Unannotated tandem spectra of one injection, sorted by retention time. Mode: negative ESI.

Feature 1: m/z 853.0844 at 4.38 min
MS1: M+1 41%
[60.9263,19] [60.9296,31]
[275.0819,14] [372.3677,16]
[462.6615,14] [677.1204,16]
[712.5660,31] [853.0836,100]

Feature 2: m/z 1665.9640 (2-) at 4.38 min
[117.0212,71] [130.9496,71]
[156.7682,64] [159.2651,76]
[184.2933,73] [205.9126,64]
[309.2074,65] [733.1329,84]
[976.6085,72] [1082.3820,100]
[1682.6862,83]

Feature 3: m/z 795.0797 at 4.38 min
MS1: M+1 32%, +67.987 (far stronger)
[60.9173,83] [74.0959,37]
[163.8085,38] [163.8318,37]
[209.1412,40] [244.8439,33]
[795.0751,100]

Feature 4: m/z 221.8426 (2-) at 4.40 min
[162.8387,8] [176.8370,1]
[184.8767,1] [186.8733,1]
[202.8876,1] [203.8316,1]
[203.8764,1] [204.8836,1]
[215.7800,2] [219.8462,1]
[221.8426,100]

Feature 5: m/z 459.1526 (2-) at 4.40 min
[56.9486,2] [160.8419,2]
[185.0591,2] [201.0560,2]
[215.7183,2] [215.7450,6]
[215.7820,13] [243.2838,2]
[245.0909,100] [301.7122,4]
[338.1895,2] [343.4861,2]
[368.9515,2] [377.7372,2]
[459.1502,27]

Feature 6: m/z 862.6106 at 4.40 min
[60.9205,69] [60.9275,53]
[213.0149,100] [301.7090,99]
[433.0046,47] [702.4526,84]

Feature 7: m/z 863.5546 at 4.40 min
[863.0683,100] [864.0712,30]
[864.2658,1] [4414.4448,1]
[5599.7363,1]

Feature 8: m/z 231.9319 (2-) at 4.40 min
[60.5797,6] [84.9375,14]
[99.9249,60] [100.9328,26]
[113.9408,7] [115.9200,47]
[116.9280,33] [127.8694,100]
[128.8770,9] [129.9356,20]
[134.0469,11] [142.9435,21]
[143.9519,22] [144.9227,15]
[147.9467,12] [157.9308,12]
[159.0423,6] [159.8595,28]
[168.0707,6] [175.9415,68]
[181.8975,39] [185.9508,8]
[186.8735,6] [186.9341,33]
[187.9419,41] [204.8840,17]
[218.6838,23] [218.9238,8]

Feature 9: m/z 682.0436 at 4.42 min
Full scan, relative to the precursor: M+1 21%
[87.0931,4] [92.9948,5]
[143.0108,18] [213.0138,35]
[453.0341,100] [488.4164,4]
[650.0538,12] [682.0445,58]

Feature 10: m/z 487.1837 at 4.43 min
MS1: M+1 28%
[59.9780,4] [60.9259,6]
[60.9292,8] [69.9587,3]
[73.0397,60] [160.8418,13]
[173.0582,8] [259.1067,100]
[466.9958,7] [487.1836,71]

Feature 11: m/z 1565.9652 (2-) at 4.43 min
[141.4322,59] [519.6851,73]
[701.7881,76] [710.7048,100]
[710.8878,81]

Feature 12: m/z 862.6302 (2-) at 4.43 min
[60.9185,84] [73.3029,24]
[198.0233,30] [212.5495,31]
[213.0142,63] [301.6585,100]
[435.0257,57] [587.1597,29]
[702.1294,29] [702.2463,37]

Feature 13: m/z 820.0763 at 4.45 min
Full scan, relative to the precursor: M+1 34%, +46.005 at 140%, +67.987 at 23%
[60.9271,33] [175.7909,13]
[709.4896,47] [709.6251,21]
[820.0715,100]

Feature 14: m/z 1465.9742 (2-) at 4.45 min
[108.1872,61] [208.6098,62]
[242.6902,65] [405.6357,71]
[505.3726,65] [709.5544,100]
[709.7636,82] [1196.8752,69]
[1502.2727,80]

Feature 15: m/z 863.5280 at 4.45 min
[193.0018,33] [213.0152,100]
[341.9679,39] [436.1430,36]
[533.4016,36]

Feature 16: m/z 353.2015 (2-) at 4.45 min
[54.9172,2] [57.4922,3]
[60.7020,3] [60.7051,4]
[96.0039,3] [96.9591,34]
[101.9364,2] [102.9477,5]
[106.3476,2] [125.8723,3]
[126.8807,4] [135.6839,3]
[146.9380,7] [174.8778,4]
[216.3343,26] [229.7486,3]
[253.6121,3] [264.9897,3]
[312.9892,5] [332.9958,4]
[353.2013,100]

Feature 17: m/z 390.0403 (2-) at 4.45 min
[60.7014,3] [77.3516,2]
[160.8418,5] [162.8386,100]
[216.3244,18] [355.0730,2]
[390.0414,26]

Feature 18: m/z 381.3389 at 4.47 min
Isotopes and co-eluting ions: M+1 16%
[66.8869,1] [73.8874,1]
[96.9592,6] [125.8718,2]
[126.8806,2] [154.0526,4]
[208.0748,4] [240.0654,4]
[300.9900,1] [340.9869,4]
[361.0056,2] [381.3381,100]

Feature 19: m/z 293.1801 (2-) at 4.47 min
[60.5685,2] [92.9950,1]
[96.9592,55] [164.8364,2]
[219.0650,2] [219.0914,3]
[244.9842,1] [252.9897,4]
[272.9974,4] [293.1799,100]

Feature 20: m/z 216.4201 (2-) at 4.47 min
[122.8934,3] [125.8725,100]
[126.8809,9] [145.0263,5]
[156.8944,2] [157.8626,25]
[170.8700,4] [172.9925,10]
[219.0810,4]

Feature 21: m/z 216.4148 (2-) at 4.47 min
[61.9874,2] [125.8724,100]
[126.8812,8] [145.0267,5]
[156.8946,2] [157.8626,29]
[170.8706,4] [172.9925,12]
[218.0804,4]

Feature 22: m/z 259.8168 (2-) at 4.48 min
[217.8496,2] [218.0852,6]
[221.8425,100] [223.8395,65]
[238.9935,2] [259.8167,3]

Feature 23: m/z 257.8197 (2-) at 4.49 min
[219.8455,48] [221.8425,100]
[257.8191,3]

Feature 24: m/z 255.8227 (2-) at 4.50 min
[219.8455,100]

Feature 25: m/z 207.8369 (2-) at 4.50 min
[125.8724,55] [127.8695,100]
[157.8625,14] [159.8594,26]
[162.8386,41] [163.8465,43]
[163.9859,3] [207.8372,6]
[218.0429,4]

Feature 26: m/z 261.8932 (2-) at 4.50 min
[60.5703,4] [82.4700,3]
[117.0795,3] [121.5833,3]
[134.7358,3] [160.7264,3]
[160.8414,21] [166.9952,3]
[173.3902,3] [184.8765,6]
[202.8874,7] [210.8925,11]
[215.1993,3] [219.0196,6]
[219.0441,6] [219.8456,100]
[220.8536,11] [223.8393,69]
[224.9078,10] [225.8368,11]
[228.9030,27] [242.9189,21]
[246.8695,40] [250.9680,4]
[256.5088,3] [261.8930,58]
[263.9493,3] [279.8563,16]

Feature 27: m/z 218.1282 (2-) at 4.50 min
[127.8695,100] [128.8779,10]
[159.8595,30] [172.8671,4]
[174.9900,5] [181.8971,6]
[198.9813,3] [199.0002,2]

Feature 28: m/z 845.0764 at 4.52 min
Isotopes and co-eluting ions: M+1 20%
[64.9320,8] [78.8937,9]
[139.0550,9] [148.0961,10]
[215.9813,100] [356.0113,10]
[741.0795,11] [845.0690,21]

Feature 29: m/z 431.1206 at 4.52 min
[57.0083,5] [67.0962,4]
[143.0500,8] [148.9090,4]
[160.8419,6] [171.0559,7]
[173.0578,45] [187.0981,4]
[199.0375,76] [200.0248,4]
[219.0025,12] [231.0100,8]
[231.0751,100] [242.0139,4]
[350.9888,4] [370.9956,5]
[390.9913,11] [411.0041,13]
[431.1151,17]

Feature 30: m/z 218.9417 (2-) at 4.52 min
[60.6402,12] [61.9874,11]
[127.8695,18] [129.8663,40]
[158.8932,10] [160.8417,100]
[161.8568,14] [170.9871,17]
[174.9897,62] [175.0377,11]
[178.9926,17] [184.8763,14]
[190.9911,13] [198.9817,20]
[198.9992,24] [201.8343,45]
[201.8793,25] [202.8865,19]
[217.2516,40]

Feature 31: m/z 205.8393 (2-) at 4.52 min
[125.8725,100] [157.8625,22]
[160.8416,27] [161.8495,26]
[162.9828,2] [205.8395,4]

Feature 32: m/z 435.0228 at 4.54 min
[98.0234,1] [219.1112,2]
[307.0020,1] [327.0064,2]
[338.7007,1] [347.0117,2]
[395.0041,1] [415.0246,3]
[435.0232,100]

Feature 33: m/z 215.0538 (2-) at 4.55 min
[61.9875,2] [122.8934,5]
[125.8725,100] [126.8802,8]
[128.9948,3] [153.1275,3]
[157.8627,28] [159.0427,2]
[166.9923,6] [170.8710,5]
[182.8591,7] [186.8979,3]
[194.9876,11] [195.0070,3]
[219.1073,3] [219.1318,2]

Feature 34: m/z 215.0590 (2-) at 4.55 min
[122.8927,4] [125.8724,100]
[126.8802,7] [128.9949,3]
[153.1275,3] [157.8625,29]
[159.0416,2] [166.9920,6]
[170.8698,4] [182.8597,5]
[194.9870,9] [195.0061,3]
[197.1174,2] [219.1054,2]

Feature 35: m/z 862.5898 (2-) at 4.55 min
[60.9186,49] [102.8021,27]
[120.0038,25] [137.2250,29]
[192.0538,32] [213.0146,87]
[229.5522,26] [236.6704,28]
[301.6592,100] [384.6551,32]
[598.2240,27] [617.3528,26]
[701.6272,51] [893.1631,27]

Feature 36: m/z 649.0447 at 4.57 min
[60.0271,1] [64.9332,1]
[79.0158,1] [154.8272,1]
[213.0149,2] [215.1671,2]
[215.1882,19] [219.0821,1]
[288.7025,1] [301.7065,2]
[327.0047,2] [347.0123,3]
[387.0190,2] [435.0235,19]
[436.0307,1] [520.4910,1]
[521.0112,2] [580.0484,3]
[629.0394,3] [649.0463,100]

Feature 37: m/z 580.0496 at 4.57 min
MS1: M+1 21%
[60.9200,1] [60.9232,2]
[367.0356,10] [491.0500,2]
[559.0377,1] [560.0471,2]
[580.0504,100]

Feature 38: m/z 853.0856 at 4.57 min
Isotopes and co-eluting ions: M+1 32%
[95.0975,13] [182.0156,14]
[219.0159,73] [770.9216,18]
[853.0939,100]

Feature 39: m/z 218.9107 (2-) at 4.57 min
[60.9192,17] [60.9226,20]
[61.9874,12] [82.4719,12]
[127.8692,21] [128.8698,19]
[129.8665,41] [132.9900,16]
[159.8595,12] [160.8414,100]
[170.9871,29] [174.9893,97]
[175.0368,22] [178.9922,36]
[184.8763,23] [190.9920,28]
[198.9817,43] [198.9996,36]
[201.8345,53] [201.8803,23]
[202.8869,14]

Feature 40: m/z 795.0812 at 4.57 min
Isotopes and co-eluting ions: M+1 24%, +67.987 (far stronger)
[60.9183,72] [107.9992,27]
[213.0130,31] [301.7044,100]
[386.6766,31] [701.5303,45]
[741.7609,34] [795.0753,78]

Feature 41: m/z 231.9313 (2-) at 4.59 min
[60.5587,6] [84.9377,11]
[99.9247,55] [100.9327,20]
[113.9401,7] [115.9198,41]
[116.9278,34] [127.8695,100]
[128.8774,11] [129.9355,20]
[134.0461,10] [142.9436,21]
[143.9517,36] [144.9228,15]
[157.9309,10] [159.0412,7]
[159.8595,25] [160.0451,6]
[175.9415,65] [181.8967,35]
[183.8928,11] [186.8732,8]
[186.9176,9] [186.9341,32]
[187.8803,7] [187.9413,43]
[204.8831,11] [219.5072,14]

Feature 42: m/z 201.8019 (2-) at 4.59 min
[141.8674,6] [159.8779,2]
[159.8934,6] [164.8356,100]
[166.8327,29] [201.8018,82]
[215.7306,2] [215.7572,3]
[219.8453,8]

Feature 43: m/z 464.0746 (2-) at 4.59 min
[53.8031,3] [54.1090,3]
[60.5582,4] [64.0352,3]
[86.2883,3] [86.8652,3]
[113.5812,3] [160.8417,100]
[219.4569,13] [464.0760,24]

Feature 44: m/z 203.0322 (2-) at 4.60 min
[123.8772,6] [143.8646,2]
[159.0422,100] [160.0452,3]
[160.8922,7] [161.8937,2]
[165.8361,3] [166.8328,10]
[182.9886,3] [203.0323,36]
[221.8423,5]

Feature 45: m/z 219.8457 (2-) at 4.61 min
[129.8665,2] [159.8933,1]
[160.8416,6] [161.8557,1]
[184.8764,1] [201.8347,1]
[201.8798,1] [202.8869,2]
[219.8455,100]

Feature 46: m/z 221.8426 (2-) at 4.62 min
[154.9920,1] [162.8386,9]
[176.8370,2] [184.8760,1]
[186.8728,1] [202.8870,1]
[203.8315,2] [203.8759,1]
[204.8838,1] [219.8455,1]
[221.8425,100]

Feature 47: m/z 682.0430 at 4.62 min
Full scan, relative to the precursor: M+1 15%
[143.0106,19] [213.0143,36]
[229.0098,6] [239.0110,5]
[269.0789,4] [302.9575,4]
[452.0358,4] [453.0337,100]
[501.0732,4] [588.1006,4]
[650.0518,11] [682.0441,48]

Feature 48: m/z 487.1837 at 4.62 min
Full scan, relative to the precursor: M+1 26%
[60.9271,11] [60.9302,4]
[73.0397,82] [85.0398,9]
[125.8729,7] [173.0582,7]
[259.1070,100] [301.1145,4]
[414.1682,15] [431.0858,5]
[487.1843,65]

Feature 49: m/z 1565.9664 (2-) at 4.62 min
[119.5564,29] [128.8496,36]
[301.6523,93] [710.7064,100]

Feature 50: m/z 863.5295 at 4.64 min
[60.9196,38] [60.9226,69]
[213.0142,100] [702.1287,39]
[763.0723,39]

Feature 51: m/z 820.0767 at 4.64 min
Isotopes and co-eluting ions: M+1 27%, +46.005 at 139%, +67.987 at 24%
[60.0381,15] [60.9269,39]
[208.8435,14] [270.0996,16]
[278.3469,17] [300.0019,13]
[341.7872,14] [709.4214,46]
[709.5544,18] [820.0678,100]

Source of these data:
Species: Danio rerio
Acquired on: Thermo Q Exactive HF-X Orbitrap
Study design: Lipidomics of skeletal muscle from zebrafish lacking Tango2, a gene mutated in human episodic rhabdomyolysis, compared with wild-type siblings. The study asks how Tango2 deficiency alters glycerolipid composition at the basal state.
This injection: time: 4 weeks; method: reversed phase C18, positive/negative switching, lipidomics; genotype: tango2 mutant; material: muscle; chromatography: Reversed phase; ACQUITY UPLC BEH C18 (100 x 2.1mm,1.7um)
Study: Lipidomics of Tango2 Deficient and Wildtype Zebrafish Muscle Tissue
